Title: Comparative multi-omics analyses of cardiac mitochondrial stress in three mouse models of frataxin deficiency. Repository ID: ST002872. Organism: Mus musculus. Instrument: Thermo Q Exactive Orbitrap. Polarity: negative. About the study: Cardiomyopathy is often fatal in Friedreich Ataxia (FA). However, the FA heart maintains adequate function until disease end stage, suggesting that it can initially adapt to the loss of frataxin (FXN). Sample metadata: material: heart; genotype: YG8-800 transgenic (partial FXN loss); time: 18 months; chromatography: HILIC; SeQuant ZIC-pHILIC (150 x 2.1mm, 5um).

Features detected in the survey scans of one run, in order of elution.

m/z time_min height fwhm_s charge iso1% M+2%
119.039 5.16 2.7e4 37 - - -
87.045 5.18 1.9e5 19 - - -
372.164 5.18 3.6e4 15 - - -
230.140 5.18 3.4e4 13 - - -
119.031 5.18 2.6e4 15 - - -
155.002 5.21 3.0e5 13 - - -
290.161 5.21 5.5e4 14 - - -
186.150 5.21 4.7e4 15 - - -
125.900 5.21 3.5e4 19 - - -
126.936 5.21 2.5e4 18 - - -
202.108 5.21 2.2e4 17 - - -
158.118 5.23 5.9e4 17 - - -
114.936 5.25 1.3e5 15 - - -
100.961 5.25 6.1e4 219 - - -
109.000 5.25 5.1e4 26 - - -
151.009 5.25 2.3e4 29 - - -
246.171 5.27 2.9e4 16 - - -
238.994 5.27 2.7e4 17 - - -
267.108 5.29 7.0e4 14 - - -
231.135 5.29 3.8e4 18 - - -
141.011 5.29 3.2e4 35 - - -
267.086 5.29 2.7e4 15 - - -
235.108 5.29 2.3e4 26 - - -
200.972 5.29 2.2e4 17 - - -
557.257 5.29 2.1e4 8 - - -
541.172 5.31 1.1e5 11 1 25 -
408.113 5.31 8.6e4 15 - - -
190.054 5.31 6.9e4 11 - - -
149.010 5.31 4.5e4 253 - - -
490.118 5.31 3.7e4 15 - - -
533.186 5.33 2.3e5 13 1 22 -
348.092 5.33 2.0e5 13 1 13 -
430.095 5.33 1.2e5 14 - - -
324.048 5.33 4.5e4 13 - - -
370.074 5.33 4.4e4 10 - - -
540.175 5.33 2.9e4 10 - - -
137.967 5.33 2.5e4 123 - - -
288.072 5.33 2.4e4 10 - - -
364.067 5.33 2.2e4 13 - - -
178.051 5.35 9.0e4 17 - - -
305.023 5.35 7.8e4 51 - - -
124.991 5.35 4.8e4 9 - - -
119.030 5.35 2.7e4 22 - - -
223.020 5.37 2.6e5 49 1 6 -
116.972 5.37 2.6e5 164 - - -
246.981 5.37 1.2e5 136 - - -
118.969 5.37 8.8e4 107 - - -
263.012 5.37 7.0e4 106 - - -
345.015 5.37 5.1e4 26 - - -
326.126 5.37 3.6e4 9 - - -
408.101 5.37 3.2e4 17 - - -
406.051 5.37 2.7e4 17 - - -
637.160 5.37 2.4e4 17 - - -
238.968 5.37 2.2e4 132 - - -
198.975 5.40 5.7e4 19 - - -
328.984 5.40 5.5e4 60 - - -
219.014 5.40 4.5e4 130 - - -
280.978 5.40 3.1e4 23 - - -
125.900 5.40 2.8e4 9 - - -
315.181 5.40 2.6e4 18 - - -
329.121 5.40 2.5e4 18 - - -
366.014 5.40 2.5e4 14 - - -
208.000 5.40 2.3e4 33 - - -
168.005 5.42 1.7e5 5 - - -
134.052 5.42 2.8e4 19 - - -
133.992 5.44 4.5e4 13 - - -
124.015 5.44 2.5e4 161 - - -
320.971 5.44 2.4e4 45 - - -
119.039 5.46 3.1e4 28 - - -
410.987 5.46 2.3e4 74 - - -
170.024 5.48 8.3e4 12 - - -
141.012 5.48 2.4e4 7 - - -
114.936 5.50 1.2e5 12 - - -
197.043 5.50 1.2e5 11 - - -
172.021 5.50 2.6e4 12 - - -
215.092 5.53 2.6e4 26 - - -
352.945 5.53 2.4e4 54 - - -
153.981 5.55 3.9e4 17 - - -
220.944 5.55 2.8e4 106 - - -
149.988 5.57 7.1e4 21 - - -
119.031 5.57 2.6e4 16 - - -
109.000 5.59 5.0e4 33 - - -
218.049 5.59 3.5e4 9 - - -
151.009 5.59 2.3e4 39 - - -
194.013 5.62 5.6e4 32 - - -
179.056 5.62 2.2e4 36 - - -
183.006 5.64 9.6e4 16 - - -
208.054 5.64 2.5e4 115 - - -
304.940 5.64 2.5e4 180 - - -
155.002 5.66 2.9e5 24 - - -
122.025 5.66 1.7e5 101 - - -
210.008 5.66 5.6e4 13 - - -
185.003 5.66 3.3e4 17 - - -
708.338 5.66 2.4e4 19 - - -
201.124 5.68 8.6e4 11 - - -
188.072 5.68 3.7e4 13 - - -
125.900 5.71 3.1e4 24 - - -
181.009 5.73 1.6e5 239 - - -
204.970 5.73 8.5e4 194 - - -
231.135 5.73 4.0e4 13 - - -
113.049 5.73 2.5e4 11 - - -
130.059 5.73 2.2e4 57 - - -
186.113 5.77 1.1e5 12 1 13 -
286.974 5.77 4.1e4 102 - - -
172.098 5.79 2.7e4 20 - - -
176.039 5.82 1.4e5 12 - - -
194.049 5.82 6.5e4 13 - - -
149.989 5.84 5.1e4 17 - - -
151.009 5.86 2.2e4 36 - - -
264.145 5.88 2.9e4 16 - - -
143.991 5.91 1.2e5 143 - - -
125.900 5.91 2.2e4 15 - - -
114.936 5.93 1.1e5 5 - - -
87.045 5.93 1.1e5 20 - - -
119.039 5.93 2.8e4 17 - - -
119.031 5.93 2.4e4 15 - - -
194.906 5.95 5.7e4 17 - - -
275.114 5.95 2.3e4 13 - - -
251.078 5.97 1.2e5 13 - - -
147.066 5.97 6.0e4 14 - - -
383.024 6.02 3.0e4 12 - - -
325.065 6.04 2.8e5 14 1 12 -
407.068 6.04 1.2e5 13 1 14 -
301.021 6.04 5.7e4 10 - - -
429.050 6.04 5.7e4 18 - - -
347.047 6.04 3.9e4 14 - - -
200.056 6.04 3.9e4 16 - - -
289.068 6.04 3.6e4 12 - - -
328.040 6.04 2.8e4 10 - - -
341.039 6.04 2.6e4 13 - - -
145.087 6.08 2.0e5 13 1 8 -
378.061 6.08 1.6e5 9 - - -
114.936 6.08 1.1e5 23 - - -
187.109 6.08 6.7e4 17 - - -
487.132 6.08 2.2e4 8 - - -
149.988 6.10 6.4e4 46 - - -
180.033 6.12 7.8e4 11 - - -
141.011 6.12 2.9e4 51 - - -
109.001 6.15 4.9e4 27 - - -
181.072 6.15 4.6e4 10 - - -
299.161 6.15 3.1e4 15 - - -
173.040 6.15 2.3e4 8 - - -
151.061 6.17 2.7e5 14 - - -
341.084 6.17 3.7e4 11 - - -
135.066 6.17 2.5e4 9 - - -
190.965 6.17 2.3e4 13 - - -
171.043 6.19 5.0e4 11 - - -
245.078 6.19 4.4e4 11 - - -
234.976 6.19 2.5e4 176 - - -
137.036 6.21 2.9e5 17 1 7 -
212.002 6.21 2.4e5 15 1 9 -
146.908 6.21 1.7e5 22 - - -
213.124 6.21 1.6e5 14 1 13 -
263.117 6.21 6.3e4 13 - - -
400.197 6.21 4.9e4 17 - - -
273.145 6.21 4.2e4 13 - - -
168.066 6.21 3.4e4 22 - - -
305.099 6.21 2.3e4 10 - - -
223.076 6.23 2.6e4 10 - - -
281.054 6.23 2.5e4 10 - - -
177.023 6.23 2.1e4 10 - - -
148.906 6.25 7.0e4 22 - - -
178.880 6.25 3.6e4 18 - - -
138.056 6.27 1.3e5 13 - - -
141.012 6.27 2.6e4 17 - - -
248.058 6.29 3.1e4 92 - - -
125.047 6.29 2.8e4 13 - - -
149.988 6.32 6.0e4 26 - - -
148.033 6.32 5.2e4 18 - - -
183.006 6.34 2.1e5 10 - - -
117.997 6.34 2.3e4 10 - - -
233.103 6.36 2.0e5 12 1 11 -
217.119 6.36 1.1e5 13 - - -
185.003 6.36 6.6e4 13 - - -
117.929 6.36 2.5e4 38 - - -
118.918 6.38 2.4e5 13 - - -
116.928 6.38 2.0e5 121 - - -
299.037 6.38 1.9e5 12 1 9 -
321.019 6.38 1.2e5 12 1 12 -
293.052 6.38 1.1e5 9 - - -
220.009 6.38 1.1e5 16 - - -
171.008 6.38 8.0e4 10 - - -
157.013 6.38 6.7e4 12 - - -
219.175 6.38 6.1e4 49 - - -
274.993 6.38 4.5e4 12 - - -
194.987 6.38 3.5e4 13 - - -
359.046 6.38 3.3e4 12 - - -
296.975 6.38 2.4e4 13 - - -
98.967 6.40 1.2e5 13 - - -
192.990 6.40 1.1e5 12 - - -
136.892 6.40 7.6e4 14 - - -
136.028 6.40 3.8e4 12 - - -
202.018 6.40 3.4e4 30 - - -
173.005 6.40 3.2e4 12 - - -
375.054 6.40 2.8e4 7 - - -
624.294 6.40 2.7e4 25 - - -
315.011 6.40 2.6e4 8 - - -
174.992 6.40 2.2e4 87 - - -
114.936 6.43 9.1e4 7 - - -
403.022 6.43 2.6e4 11 - - -
